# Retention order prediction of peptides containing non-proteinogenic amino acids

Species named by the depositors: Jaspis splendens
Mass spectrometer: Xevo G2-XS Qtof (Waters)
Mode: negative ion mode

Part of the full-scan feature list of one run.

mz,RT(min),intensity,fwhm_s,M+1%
1718.685,0.79,3.3e2,2,-
1134.308,0.79,3.3e2,1,72
1061.815,0.79,2.8e2,1,-
1285.259,0.79,2.5e2,1,167
1344.739,0.79,5.9e2,1,-
1114.787,0.79,5.9e2,1,34
1046.792,0.79,5.6e2,1,-
1337.275,0.79,5.3e2,1,-
1243.274,0.79,4.2e2,1,90
1250.764,0.79,3.6e2,1,-
1541.227,0.79,2.8e2,2,-
1658.680,0.79,2.8e2,1,-
1507.251,0.79,2.6e2,1,-
1413.724,0.79,2.4e2,1,-
1175.285,0.80,5.6e2,2,96
332.922,0.80,5.5e2,1,-
1413.259,0.80,4.1e2,1,-
1201.777,0.80,3.6e2,1,-
1744.683,0.80,3.3e2,1,-
1133.329,0.80,2.8e2,1,-
1420.693,0.80,2.8e2,1,-
929.817,0.80,2.7e2,1,-
1291.762,0.80,2.6e2,1,-
1311.241,0.80,2.5e2,1,-
877.843,0.80,2.5e2,1,-
1760.655,0.80,2.5e2,1,-
250.965,0.80,5.4e2,2,-
1608.717,0.80,5.2e2,2,59
634.884,0.80,4.8e2,1,-
1446.745,0.80,4.7e2,2,-
1371.263,0.80,3.8e2,1,91
1319.759,0.80,3.8e2,2,-
1269.309,0.80,3.7e2,1,-
1574.723,0.80,3.4e2,1,-
1439.240,0.80,2.9e2,2,-
903.825,0.80,2.8e2,1,-
1359.786,0.80,2.7e2,1,-
1081.801,0.80,2.5e2,1,-
1235.300,0.80,5.2e2,1,-
1616.689,0.80,4.0e2,1,-
971.817,0.80,3.3e2,1,-
91.003,0.80,3.2e2,3,-
1522.732,0.80,3.1e2,1,-
862.871,0.80,2.5e2,1,-
1412.735,0.80,6.4e2,2,-
1506.747,0.80,6.4e2,2,-
726.876,0.80,4.8e2,1,-
1303.252,0.80,3.4e2,1,-
1352.722,0.80,3.2e2,1,-
1005.294,0.80,2.8e2,0,-
1478.050,0.80,2.5e2,1,-
1012.821,0.80,5.6e2,2,-
1141.793,0.80,4.0e2,2,-
1583.195,0.80,3.8e2,1,-
1480.720,0.80,3.6e2,1,-
998.838,0.80,3.3e2,1,-
1182.760,0.80,2.8e2,2,-
1549.719,0.80,2.8e2,1,-
228.961,0.80,2.7e2,1,-
1515.207,0.80,2.7e2,1,-
1269.278,0.80,5.7e2,1,-
1405.251,0.80,5.5e2,1,-
1073.331,0.80,4.2e2,1,-
1812.670,0.80,3.2e2,1,-
1107.298,0.80,3.0e2,2,-
929.346,0.81,6.3e2,2,108
1235.275,0.81,4.3e2,2,-
876.852,0.81,4.0e2,1,-
386.941,0.81,3.7e2,1,-
997.310,0.81,3.3e2,1,-
1379.752,0.81,3.1e2,1,-
1386.708,0.81,2.6e2,1,-
1752.681,0.81,2.5e2,1,-
963.349,0.81,5.9e2,1,-
1370.764,0.81,4.2e2,1,-
726.879,0.81,4.1e2,1,-
1243.287,0.81,3.3e2,1,-
1345.245,0.81,3.0e2,1,-
1420.721,0.81,2.8e2,1,-
1302.811,0.81,2.6e2,1,-
1031.314,0.81,5.1e2,1,-
566.902,0.81,3.6e2,1,-
1269.780,0.81,3.6e2,1,-
1107.306,0.81,3.5e2,1,-
1104.332,0.81,4.1e2,1,58
1002.840,0.81,4.1e2,1,-
1078.310,0.81,3.8e2,1,-
1065.307,0.81,3.4e2,0,-
314.929,0.82,3.8e2,1,-
454.922,0.82,3.3e2,1,-
1070.325,0.82,3.2e2,1,96
1172.300,0.82,3.0e2,1,-
1344.776,0.82,2.9e2,1,156
1279.802,0.82,6.3e2,0,-
1036.332,0.82,4.5e2,1,-
934.353,0.82,4.4e2,1,-
871.854,0.82,4.3e2,1,-
536.877,0.82,3.6e2,1,-
1104.303,0.82,3.4e2,1,-
1143.832,0.82,5.4e2,1,-
861.850,0.82,4.9e2,1,-
235.925,0.82,4.1e2,1,-
145.930,0.82,3.4e2,1,-
1206.303,0.82,3.3e2,1,-
968.337,0.82,3.1e2,1,-
329.972,0.82,4.5e2,0,-
600.914,0.82,3.0e2,1,-
578.860,0.82,2.8e2,1,-
308.916,0.83,5.6e2,1,-
678.932,0.83,5.0e2,1,-
464.945,0.83,5.0e2,1,-
804.892,0.83,4.4e2,1,-
125.012,0.83,2.7e2,1,-
782.832,0.83,4.7e2,1,-
222.003,0.83,2.7e2,1,-
444.896,0.83,3.1e2,1,-
91.006,0.83,2.5e2,1,-
96.921,0.84,4.0e2,1,-
504.848,0.84,3.1e2,1,-
297.885,0.84,4.4e2,1,-
504.833,0.84,4.2e2,1,-
678.715,0.84,3.4e2,1,-
125.871,0.84,3.4e2,1,-
558.605,0.84,2.9e2,1,-
736.659,0.84,2.8e2,0,-
299.884,0.84,6.1e2,1,-
239.925,0.84,5.9e2,1,-
208.845,0.84,5.7e2,1,-
562.797,0.84,4.8e2,1,-
622.751,0.84,4.4e2,1,-
164.837,0.84,3.6e2,0,-
533.711,0.84,3.4e2,1,-
651.619,0.84,3.1e2,1,-
502.630,0.84,2.6e2,1,-
301.020,0.84,2.5e2,1,-
562.595,0.84,2.5e2,1,-
219.922,0.84,2.5e2,1,-
680.701,0.84,2.4e2,1,-
297.897,0.84,2.4e2,1,-
274.036,0.84,2.4e2,1,-
591.664,0.84,6.2e2,1,-
193.817,0.84,6.1e2,1,-
152.038,0.84,5.1e2,1,-
386.924,0.84,4.4e2,1,-
150.886,0.84,3.2e2,1,-
205.836,0.84,2.8e2,1,-
213.971,0.84,2.6e2,1,-
444.881,0.84,5.6e2,1,-
475.754,0.84,4.7e2,1,-
502.834,0.84,3.2e2,1,-
357.860,0.84,3.0e2,1,-
210.840,0.84,4.9e2,1,-
217.926,0.84,2.7e2,1,-
126.005,0.85,5.3e2,1,-
418.000,0.85,3.0e2,0,-
182.970,0.85,2.7e2,1,-
285.018,0.85,5.0e2,1,-
125.009,0.85,3.7e2,1,-
172.843,0.85,3.1e2,1,-
162.836,0.86,5.1e2,1,21
271.012,0.86,2.7e2,1,-
126.002,0.86,3.1e2,2,-
390.952,0.86,2.6e2,1,-
331.000,0.86,5.8e2,2,-
152.041,0.86,5.1e2,1,-
271.001,0.86,4.4e2,1,-
193.815,0.86,3.6e2,1,-
154.014,0.87,5.1e2,1,-
239.762,0.87,3.8e2,1,-
420.038,0.87,2.7e2,1,-
92.929,0.87,4.5e2,2,-
207.837,0.87,2.5e2,1,-
245.751,0.87,2.5e2,1,-
152.036,0.87,4.0e2,1,-
194.058,0.88,3.0e2,1,-
126.984,0.89,4.5e2,1,-
155.005,0.89,3.6e2,1,-
533.129,0.89,3.0e2,1,-
126.009,0.90,3.0e2,0,-
193.815,0.90,5.7e2,1,-
186.022,0.90,4.0e2,1,-
330.995,0.90,4.0e2,2,-
378.091,0.90,3.2e2,1,-
467.109,0.90,3.7e2,1,-
172.018,0.90,3.3e2,1,-
243.758,0.90,3.2e2,1,-
271.987,0.91,4.4e2,1,-
234.055,0.91,3.8e2,1,-
245.053,0.91,3.3e2,1,-
271.994,0.91,3.1e2,1,-
138.018,0.91,3.1e2,1,-
184.945,0.91,2.6e2,1,-
234.050,0.91,4.3e2,1,-
186.028,0.91,3.4e2,1,-
378.096,0.92,3.4e2,1,-
164.835,0.92,3.5e2,1,-
239.766,0.92,2.6e2,1,-
186.022,0.92,4.9e2,2,-
92.930,0.92,4.9e2,2,-
110.984,0.92,2.8e2,1,-
379.099,0.92,3.7e2,1,-
533.136,0.92,2.7e2,1,-
196.811,0.92,2.5e2,1,-
183.069,0.93,3.2e2,1,-
125.875,0.93,4.5e2,2,-
198.807,0.93,3.5e2,1,-
565.107,0.93,3.2e2,1,-
160.072,0.93,2.8e2,1,-
207.834,0.93,3.0e2,2,-
217.864,0.93,2.4e2,1,-
129.020,0.94,5.1e2,0,-
175.060,0.94,2.7e2,1,-
274.040,0.95,2.8e2,1,-
186.027,0.95,3.3e2,1,-
207.839,0.95,2.5e2,1,-
182.955,0.95,2.5e2,1,-
241.756,0.95,5.6e2,4,-
92.926,0.95,3.5e2,1,-
183.058,0.95,2.4e2,1,-
243.756,0.96,4.6e2,2,-
184.947,0.96,3.2e2,0,-
245.752,0.96,2.9e2,1,-
160.847,0.96,4.2e2,1,-
94.926,0.96,3.9e2,1,-
239.760,0.96,3.6e2,1,-
182.951,0.97,4.4e2,1,-
162.839,0.97,6.1e2,1,-
186.025,0.97,2.6e2,1,-
241.766,0.97,4.2e2,1,-
162.834,0.97,3.7e2,1,-
243.751,0.97,3.0e2,1,-
182.947,0.97,2.8e2,1,-
201.801,0.98,5.5e2,1,-
160.841,0.98,5.5e2,2,-
182.063,0.99,5.3e2,1,-
160.839,0.99,4.3e2,1,-
162.840,1.00,4.0e2,2,-
201.809,1.00,2.5e2,1,-
124.009,1.00,4.3e2,1,-
125.000,1.00,3.4e2,1,-
124.004,1.01,2.7e2,2,-
172.061,1.02,2.7e2,2,-
160.839,1.02,3.3e2,1,-
160.842,1.03,4.0e2,1,-
116.927,1.03,2.6e2,1,-
160.846,1.04,3.0e2,1,-
273.056,1.05,2.5e2,2,-
124.992,1.05,3.6e2,2,-
172.063,1.05,2.5e2,2,-
91.002,1.08,6.1e2,2,-
199.037,1.08,2.5e2,1,-
160.842,1.09,3.4e2,3,-
273.034,1.10,4.6e2,1,-
235.926,1.11,2.8e2,1,-
205.841,1.11,2.4e2,1,-
162.842,1.11,2.7e2,1,-
201.807,1.11,2.4e2,1,-
96.959,1.12,2.6e2,1,-
91.004,1.12,3.3e2,1,-
125.873,1.13,3.5e2,1,-
235.925,1.13,4.4e2,1,-
125.873,1.15,3.1e2,1,-
205.837,1.15,2.5e2,2,-
124.012,1.15,2.5e2,1,-
91.004,1.15,3.7e2,1,-
160.842,1.17,3.0e2,1,-
102.945,1.17,2.6e2,1,-
146.937,1.17,3.1e2,0,-
91.004,1.17,3.3e2,1,-
235.923,1.18,2.7e2,1,-
91.010,1.19,3.4e2,1,-
116.932,1.20,2.8e2,1,-
146.939,1.21,2.8e2,1,-
235.929,1.22,2.6e2,1,-
102.948,1.22,3.1e2,1,-
207.838,1.22,3.0e2,1,-
116.929,1.23,4.1e2,2,-
201.801,1.23,3.0e2,1,-
145.932,1.24,3.0e2,1,-
199.036,1.26,2.7e2,2,-
91.004,1.26,4.6e2,1,-
146.937,1.26,3.1e2,1,-
145.931,1.27,2.9e2,1,-
199.802,1.27,4.5e2,1,-
101.940,1.28,2.8e2,1,-
91.004,1.29,2.4e2,1,-
101.943,1.29,2.5e2,1,-
145.931,1.31,5.8e2,4,-
195.820,1.31,4.3e2,1,-
102.947,1.32,2.8e2,1,-
91.003,1.32,3.0e2,1,-
199.802,1.33,5.3e2,1,-
146.941,1.35,3.8e2,1,-
146.936,1.36,3.2e2,1,-
102.951,1.36,3.0e2,1,-
235.931,1.36,2.8e2,3,-
146.940,1.37,2.9e2,1,-
199.808,1.37,6.2e2,3,-
207.836,1.38,3.0e2,1,-
91.003,1.38,3.8e2,2,-
145.928,1.39,3.2e2,2,-
116.930,1.39,3.3e2,1,-
102.951,1.43,3.2e2,1,-
146.937,1.43,2.8e2,1,-
116.930,1.43,2.5e2,1,-
162.842,1.44,2.4e2,2,-
146.940,1.44,3.8e2,1,-
197.804,1.45,6.1e2,1,-
146.938,1.46,2.8e2,1,-
91.003,1.46,3.6e2,1,-
205.842,1.46,2.8e2,1,-
145.931,1.48,3.8e2,2,-
116.927,1.48,3.2e2,1,-
127.869,1.49,2.9e2,1,-
207.834,1.49,2.6e2,1,-
146.936,1.50,2.9e2,1,-
199.805,1.50,5.3e2,2,-
145.935,1.50,4.5e2,1,-
102.947,1.50,2.6e2,1,-
116.928,1.51,2.8e2,1,-
101.940,1.51,3.0e2,0,-
235.924,1.51,2.9e2,1,-
101.942,1.53,2.4e2,1,-
145.930,1.53,4.0e2,3,-
201.800,1.53,2.4e2,1,-
207.843,1.54,3.0e2,1,-
205.844,1.54,2.9e2,1,-
146.939,1.54,2.6e2,1,-
135.902,1.54,2.5e2,0,-
199.802,1.56,6.1e2,1,-
116.930,1.56,2.9e2,0,-
102.946,1.56,2.8e2,1,-
235.923,1.56,2.8e2,3,-
146.936,1.56,2.5e2,1,-
127.869,1.57,2.7e2,1,-
91.004,1.59,4.5e2,2,-
199.805,1.60,5.1e2,2,-
102.949,1.60,3.6e2,1,-
125.875,1.60,3.3e2,1,-
207.838,1.61,2.6e2,1,-
145.934,1.62,3.8e2,1,-
145.930,1.63,4.3e2,1,19
102.952,1.63,3.0e2,0,-
199.812,1.63,4.3e2,1,-
235.928,1.63,4.1e2,2,-
199.805,1.63,6.2e2,3,-
195.816,1.63,5.8e2,1,-
116.927,1.64,2.7e2,2,-
101.939,1.64,2.5e2,2,-
205.842,1.64,3.2e2,1,-
125.876,1.64,2.5e2,1,-
145.933,1.65,3.7e2,2,-
145.929,1.65,3.8e2,1,-
235.925,1.66,4.7e2,1,-
91.001,1.66,2.4e2,1,-
146.938,1.67,3.6e2,2,-
146.934,1.68,2.6e2,1,-
125.874,1.68,2.8e2,1,-
101.937,1.68,2.5e2,0,-
235.929,1.68,3.1e2,1,-
102.949,1.68,3.0e2,1,-
146.946,1.68,2.6e2,1,-
145.938,1.68,2.9e2,1,-
205.842,1.69,2.5e2,1,-
195.808,1.69,5.7e2,1,-
199.804,1.70,5.0e2,1,-
207.838,1.70,2.4e2,1,-
197.804,1.71,4.1e2,1,-
207.936,1.72,2.7e2,1,-
205.839,1.72,2.8e2,1,-
145.934,1.72,3.1e2,2,-
101.945,1.73,3.0e2,2,-
145.929,1.73,3.0e2,1,-
199.808,1.73,4.5e2,1,-
91.006,1.74,2.5e2,1,-
101.942,1.74,3.2e2,1,-
116.929,1.75,3.1e2,1,-
160.843,1.75,2.9e2,1,-
197.818,1.75,4.5e2,1,-
116.932,1.75,2.6e2,1,-
102.948,1.75,3.3e2,1,-
145.932,1.76,5.8e2,2,-
101.938,1.76,2.5e2,1,-
102.948,1.77,2.7e2,1,-
235.925,1.78,4.3e2,1,-
125.874,1.78,2.9e2,1,-
207.837,1.78,2.4e2,1,-
116.933,1.78,3.1e2,1,-
102.945,1.79,2.6e2,1,-
127.872,1.79,3.1e2,1,-
160.851,1.79,3.0e2,1,-
116.925,1.80,3.7e2,1,-
205.841,1.80,2.7e2,2,-
160.843,1.80,2.5e2,1,-
125.871,1.81,2.9e2,1,-
91.007,1.81,2.7e2,0,-
235.922,1.81,3.0e2,1,-
145.930,1.81,5.2e2,1,-
146.937,1.81,2.9e2,2,-
207.843,1.81,2.6e2,1,-
